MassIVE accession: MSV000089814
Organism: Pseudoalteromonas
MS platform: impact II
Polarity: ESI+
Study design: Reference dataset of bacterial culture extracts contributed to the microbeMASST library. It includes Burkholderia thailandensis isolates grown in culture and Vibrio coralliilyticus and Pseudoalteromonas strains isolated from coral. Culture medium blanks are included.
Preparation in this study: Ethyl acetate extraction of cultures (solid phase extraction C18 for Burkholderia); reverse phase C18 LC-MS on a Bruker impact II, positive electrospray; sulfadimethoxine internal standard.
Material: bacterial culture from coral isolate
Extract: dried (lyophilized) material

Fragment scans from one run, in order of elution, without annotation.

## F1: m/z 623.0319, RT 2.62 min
623.032 / 100; 540.007 / 79; 477.989 / 39; 393.971 / 39; 558.016 / 31; 475.993 / 31; 455.988 / 28; 331.954 / 27; 413.977 / 25; 289.943 / 19

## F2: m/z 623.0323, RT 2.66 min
623.032 / 100; 540.006 / 66; 477.990 / 41; 393.971 / 39; 475.993 / 29; 455.988 / 28; 558.017 / 24; 331.953 / 23; 413.977 / 22; 415.973 / 20

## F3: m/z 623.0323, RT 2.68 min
623.031 / 100; 540.005 / 80; 477.990 / 39; 393.971 / 39; 475.994 / 28; 558.017 / 27; 455.989 / 26; 331.954 / 26; 413.977 / 26; 351.960 / 19

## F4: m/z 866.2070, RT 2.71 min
245.186 / 100; 86.096 / 39; 246.189 / 15; 622.030 / 12; 87.099 / 2; 199.181 / 2; 132.101 / 2; 623.030 / 1

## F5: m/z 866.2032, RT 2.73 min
245.186 / 100; 86.096 / 37; 246.189 / 12; 622.028 / 11; 87.100 / 2; 132.102 / 2; 623.031 / 2; 199.180 / 1

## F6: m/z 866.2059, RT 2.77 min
245.185 / 100; 86.096 / 34; 622.029 / 13; 246.188 / 13; 87.099 / 2; 132.100 / 2

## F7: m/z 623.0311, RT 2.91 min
623.031 / 100; 540.006 / 82; 477.990 / 46; 393.970 / 38; 475.993 / 31; 558.016 / 31; 455.987 / 29; 413.977 / 28; 331.953 / 25; 415.972 / 23

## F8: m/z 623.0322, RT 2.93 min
623.032 / 100; 540.005 / 76; 393.971 / 45; 477.990 / 44; 331.953 / 29; 475.993 / 29; 455.988 / 28; 558.017 / 28; 413.978 / 22; 415.973 / 22

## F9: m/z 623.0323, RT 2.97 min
540.006 / 100; 623.032 / 92; 393.971 / 61; 477.990 / 61; 475.995 / 42; 558.017 / 41; 455.988 / 34; 413.978 / 34; 331.953 / 33; 415.973 / 29

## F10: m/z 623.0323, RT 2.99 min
623.031 / 100; 540.005 / 82; 393.970 / 43; 477.990 / 42; 558.017 / 33; 475.994 / 32; 331.954 / 31; 455.988 / 29; 413.977 / 28; 415.972 / 21

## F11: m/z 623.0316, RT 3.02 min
623.031 / 100; 540.007 / 75; 477.988 / 40; 393.970 / 38; 475.993 / 33; 558.015 / 29; 331.953 / 27; 455.988 / 26; 413.977 / 26; 351.959 / 18

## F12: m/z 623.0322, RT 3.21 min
623.032 / 100; 540.006 / 81; 393.970 / 41; 477.989 / 40; 475.994 / 33; 558.015 / 29; 413.976 / 27; 331.952 / 26; 455.987 / 25; 415.972 / 22

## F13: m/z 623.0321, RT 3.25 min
623.031 / 100; 540.006 / 85; 477.989 / 45; 393.971 / 42; 475.993 / 35; 455.988 / 33; 331.953 / 30; 558.017 / 29; 413.977 / 27; 415.973 / 21

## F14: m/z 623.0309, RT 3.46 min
623.031 / 100; 540.006 / 82; 477.989 / 44; 393.970 / 39; 475.994 / 30; 558.017 / 29; 455.987 / 29; 331.954 / 26; 413.977 / 26; 415.972 / 20

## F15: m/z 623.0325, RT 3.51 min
623.032 / 100; 540.007 / 74; 393.970 / 51; 477.989 / 49; 558.017 / 34; 455.987 / 33; 413.976 / 33; 475.995 / 29; 331.954 / 28; 415.973 / 25

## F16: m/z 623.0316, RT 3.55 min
623.032 / 100; 540.006 / 99; 477.989 / 62; 393.970 / 53; 475.993 / 49; 455.987 / 37; 558.018 / 36; 413.977 / 36; 331.954 / 33; 351.959 / 31

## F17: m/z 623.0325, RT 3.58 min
623.031 / 100; 540.006 / 82; 393.971 / 45; 477.990 / 45; 475.995 / 31; 558.017 / 30; 455.987 / 30; 331.953 / 29; 413.977 / 27; 351.960 / 19

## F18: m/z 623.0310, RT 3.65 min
623.032 / 100; 540.007 / 91; 393.971 / 48; 477.990 / 48; 475.994 / 33; 558.016 / 30; 455.988 / 28; 331.954 / 25; 413.976 / 25; 351.961 / 21

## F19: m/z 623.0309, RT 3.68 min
623.031 / 100; 540.006 / 70; 477.990 / 39; 393.970 / 36; 475.995 / 29; 455.986 / 28; 558.018 / 26; 331.954 / 25; 413.978 / 24; 415.973 / 17

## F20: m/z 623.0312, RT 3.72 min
623.032 / 100; 540.007 / 84; 477.990 / 53; 393.970 / 39; 475.993 / 33; 455.987 / 32; 413.977 / 30; 558.017 / 27; 331.953 / 24; 289.943 / 19

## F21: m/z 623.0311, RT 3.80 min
623.032 / 100; 540.005 / 84; 393.970 / 45; 477.990 / 42; 475.994 / 35; 558.015 / 29; 455.988 / 29; 331.954 / 28; 413.977 / 26; 415.973 / 25

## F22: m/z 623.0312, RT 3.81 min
623.031 / 100; 540.006 / 79; 477.989 / 46; 393.971 / 40; 475.994 / 35; 331.954 / 30; 558.016 / 28; 455.987 / 23; 413.975 / 22; 415.972 / 20

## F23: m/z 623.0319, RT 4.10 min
623.031 / 100; 540.005 / 82; 477.990 / 44; 393.970 / 41; 475.994 / 30; 558.016 / 30; 455.987 / 28; 331.954 / 25; 413.976 / 24; 415.971 / 22

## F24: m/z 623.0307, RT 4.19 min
623.032 / 100; 540.007 / 76; 477.991 / 47; 393.971 / 42; 475.995 / 34; 558.018 / 31; 455.987 / 30; 331.953 / 26; 413.977 / 26; 415.975 / 23

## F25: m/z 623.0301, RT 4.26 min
623.032 / 100; 540.007 / 78; 477.989 / 43; 393.970 / 39; 558.018 / 32; 475.993 / 32; 331.953 / 28; 455.988 / 25; 413.977 / 22; 415.972 / 20

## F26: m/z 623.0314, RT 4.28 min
623.032 / 100; 540.006 / 86; 477.988 / 42; 393.970 / 40; 558.018 / 32; 475.993 / 30; 331.955 / 28; 413.977 / 28; 455.987 / 27; 415.973 / 20

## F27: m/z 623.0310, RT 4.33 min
623.031 / 100; 540.005 / 77; 477.989 / 43; 393.971 / 41; 475.993 / 33; 413.977 / 28; 558.017 / 25; 455.987 / 25; 331.954 / 25; 415.973 / 24

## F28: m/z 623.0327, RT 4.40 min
623.032 / 100; 540.006 / 71; 393.970 / 42; 477.989 / 35; 558.017 / 32; 475.994 / 31; 455.987 / 26; 331.954 / 25; 413.977 / 21; 415.973 / 19

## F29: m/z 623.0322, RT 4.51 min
623.031 / 100; 540.006 / 80; 477.990 / 48; 393.970 / 45; 475.994 / 32; 331.954 / 29; 558.016 / 29; 455.987 / 27; 413.978 / 22; 351.960 / 21

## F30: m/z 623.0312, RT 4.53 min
623.032 / 100; 540.006 / 77; 393.970 / 42; 477.990 / 38; 475.992 / 31; 455.989 / 30; 331.953 / 29; 558.016 / 29; 413.977 / 24; 289.944 / 20

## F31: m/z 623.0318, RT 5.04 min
623.033 / 100; 540.006 / 74; 393.970 / 45; 477.991 / 42; 475.994 / 33; 331.954 / 31; 455.989 / 29; 558.016 / 28; 413.977 / 26; 415.973 / 23

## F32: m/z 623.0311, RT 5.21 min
623.032 / 100; 540.007 / 76; 393.971 / 44; 477.989 / 43; 475.993 / 35; 413.978 / 25; 558.016 / 25; 455.987 / 25; 331.954 / 24; 415.973 / 22

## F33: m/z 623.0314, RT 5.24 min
623.032 / 100; 540.006 / 73; 393.971 / 44; 477.990 / 39; 475.993 / 28; 558.018 / 28; 455.987 / 28; 331.953 / 27; 413.977 / 23; 289.943 / 19

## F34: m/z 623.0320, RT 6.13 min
623.031 / 100; 540.006 / 71; 477.990 / 43; 393.972 / 32; 558.017 / 30; 475.993 / 28; 455.987 / 25; 413.976 / 24; 331.952 / 23; 351.960 / 16

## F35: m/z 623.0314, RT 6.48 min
623.031 / 100; 540.007 / 83; 477.989 / 46; 393.970 / 44; 475.994 / 32; 558.017 / 31; 455.988 / 30; 413.977 / 27; 331.954 / 25; 351.960 / 20

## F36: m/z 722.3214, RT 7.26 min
722.321 / 100; 230.059 / 70; 184.054 / 22; 142.043 / 16; 188.050 / 12; 212.048 / 9; 183.078 / 8; 231.061 / 7; 277.158 / 7; 165.065 / 5

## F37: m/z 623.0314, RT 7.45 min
623.032 / 100; 540.006 / 80; 393.971 / 39; 477.989 / 38; 475.992 / 35; 455.988 / 29; 558.016 / 27; 413.977 / 27; 331.953 / 26; 351.962 / 20

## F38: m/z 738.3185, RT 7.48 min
738.316 / 100; 230.059 / 55; 184.054 / 32; 142.043 / 21; 188.048 / 14; 239.142 / 7; 212.048 / 6; 241.158 / 6; 183.077 / 4; 231.061 / 4

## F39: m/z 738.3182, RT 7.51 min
738.316 / 100; 230.059 / 57; 184.054 / 28; 142.044 / 23; 188.049 / 16; 212.049 / 8; 239.143 / 7; 241.159 / 6; 183.077 / 5; 231.064 / 5

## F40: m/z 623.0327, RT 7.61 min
623.031 / 100; 540.006 / 80; 393.971 / 46; 477.989 / 39; 455.987 / 33; 475.993 / 32; 558.018 / 28; 331.954 / 28; 413.976 / 27; 415.972 / 21

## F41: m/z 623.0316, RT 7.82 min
623.031 / 100; 540.007 / 75; 393.971 / 51; 477.988 / 47; 475.992 / 35; 558.017 / 32; 331.954 / 31; 455.986 / 30; 415.974 / 26; 413.976 / 26

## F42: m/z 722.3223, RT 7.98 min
722.319 / 100; 230.060 / 51; 184.055 / 21; 142.043 / 18; 229.158 / 11; 188.049 / 11; 183.077 / 9; 277.159 / 7; 165.066 / 6; 86.096 / 5

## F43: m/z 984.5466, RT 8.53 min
984.545 / 100; 967.524 / 1; 911.531 / 1

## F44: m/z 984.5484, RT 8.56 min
984.545 / 100; 967.524 / 2

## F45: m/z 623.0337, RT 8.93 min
623.031 / 100; 540.005 / 76; 477.989 / 42; 393.970 / 40; 475.995 / 34; 331.952 / 25; 413.976 / 25; 455.987 / 25; 558.015 / 25; 351.960 / 22

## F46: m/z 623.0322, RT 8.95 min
623.031 / 100; 540.006 / 79; 393.970 / 48; 477.989 / 39; 331.954 / 34; 558.016 / 33; 455.986 / 30; 475.993 / 29; 413.976 / 26; 351.960 / 20

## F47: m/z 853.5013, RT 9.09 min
853.501 / 100; 420.286 / 18; 491.322 / 16; 835.488 / 10; 473.312 / 6; 836.496 / 5; 492.328 / 5; 421.287 / 4; 86.060 / 3

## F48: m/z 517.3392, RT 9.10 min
517.337 / 100; 235.119 / 99; 110.072 / 23; 251.149 / 16; 236.121 / 11; 86.096 / 8; 166.061 / 8; 207.124 / 8; 125.095 / 5

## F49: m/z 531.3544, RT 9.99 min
235.119 / 100; 531.353 / 94; 110.071 / 19; 236.122 / 11; 251.151 / 11; 166.062 / 7; 207.125 / 6; 125.097 / 6; 97.101 / 4; 70.065 / 3

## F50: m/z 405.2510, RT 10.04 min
137.046 / 100; 136.061 / 45; 405.250 / 38; 121.100 / 4

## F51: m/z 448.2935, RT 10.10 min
152.057 / 100; 448.291 / 48; 262.180 / 19; 216.175 / 11; 430.279 / 7; 446.256 / 6; 135.030 / 5

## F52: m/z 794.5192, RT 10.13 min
419.265 / 100; 137.046 / 57; 401.255 / 51; 420.269 / 23; 402.257 / 10; 418.282 / 4; 421.271 / 4; 138.049 / 3; 265.217 / 3; 114.128 / 3

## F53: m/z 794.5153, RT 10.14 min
419.265 / 100; 137.046 / 53; 401.254 / 53; 420.268 / 23; 402.258 / 14; 265.217 / 3; 418.283 / 3; 138.049 / 3; 421.270 / 3; 171.101 / 2

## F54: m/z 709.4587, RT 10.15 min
419.265 / 100; 137.046 / 71; 401.255 / 51; 420.269 / 22; 402.259 / 12; 138.049 / 4; 421.269 / 4; 398.242 / 4; 125.096 / 2; 171.102 / 2

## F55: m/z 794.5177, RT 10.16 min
419.265 / 100; 401.254 / 50; 137.046 / 48; 420.268 / 23; 402.257 / 10; 421.270 / 3; 138.048 / 3; 265.216 / 2; 418.289 / 2; 114.127 / 2

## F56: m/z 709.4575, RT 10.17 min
419.265 / 100; 137.046 / 74; 401.255 / 51; 420.268 / 22; 402.257 / 11; 398.241 / 5; 138.048 / 5; 421.272 / 4; 265.216 / 3; 171.103 / 3

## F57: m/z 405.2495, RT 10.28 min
137.046 / 100; 405.249 / 47; 138.049 / 7; 111.081 / 3; 125.060 / 3

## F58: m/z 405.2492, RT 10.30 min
137.046 / 100; 405.250 / 35; 111.080 / 6; 138.048 / 6; 135.116 / 3

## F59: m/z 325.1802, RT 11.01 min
325.181 / 100; 323.220 / 10; 90.055 / 5

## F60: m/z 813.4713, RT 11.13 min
511.279 / 100; 303.199 / 73; 271.172 / 42; 512.284 / 27; 493.270 / 12; 304.204 / 9; 420.217 / 9; 246.076 / 9; 279.174 / 7; 208.059 / 6
